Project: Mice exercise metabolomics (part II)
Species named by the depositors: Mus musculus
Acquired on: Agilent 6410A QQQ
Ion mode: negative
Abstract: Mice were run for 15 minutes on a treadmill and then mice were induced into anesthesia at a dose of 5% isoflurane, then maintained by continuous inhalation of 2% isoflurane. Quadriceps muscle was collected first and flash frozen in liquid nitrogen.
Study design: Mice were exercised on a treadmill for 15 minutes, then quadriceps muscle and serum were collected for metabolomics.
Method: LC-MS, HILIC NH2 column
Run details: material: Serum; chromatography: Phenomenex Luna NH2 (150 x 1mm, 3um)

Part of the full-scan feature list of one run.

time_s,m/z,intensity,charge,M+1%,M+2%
699,255.032,1.3e3,-,-,-
699,277.136,1.3e3,-,-,-
700,245.114,1.3e3,-,-,-
701,271.100,1.7e3,-,-,-
701,259.122,1.5e3,-,-,-
701,373.193,1.3e3,-,-,-
702,433.294,2.0e3,-,-,-
702,138.948,1.7e3,-,-,-
703,187.105,1.5e3,-,-,-
703,234.933,1.4e3,-,-,-
704,241.223,2.0e3,-,-,-
704,195.912,1.3e3,-,-,-
705,209.077,1.5e3,-,-,-
708,449.278,1.6e3,-,-,-
708,361.194,1.3e3,-,-,-
709,227.208,2.3e3,-,-,-
709,195.040,1.6e3,-,-,-
709,343.082,1.6e3,-,-,-
710,310.912,1.4e3,-,-,-
712,416.273,1.7e3,-,-,-
712,271.100,1.6e3,-,-,-
713,345.163,1.3e3,-,-,-
714,197.000,1.9e3,-,-,-
714,473.285,1.6e3,-,-,-
714,245.110,1.3e3,-,-,-
714,403.206,1.2e3,-,-,-
715,433.293,1.9e3,-,-,-
715,336.904,1.6e3,-,-,-
715,233.932,1.4e3,-,-,-
715,277.134,1.3e3,-,-,-
716,273.136,1.3e3,-,-,-
717,261.137,1.4e3,-,-,-
719,352.042,1.6e3,-,-,-
719,110.983,1.5e3,-,-,-
720,133.006,1.6e3,-,-,-
720,449.279,1.4e3,-,-,-
720,176.901,1.4e3,-,-,-
720,165.033,1.4e3,-,-,-
721,215.100,1.7e3,-,-,-
721,130.999,1.2e3,-,-,-
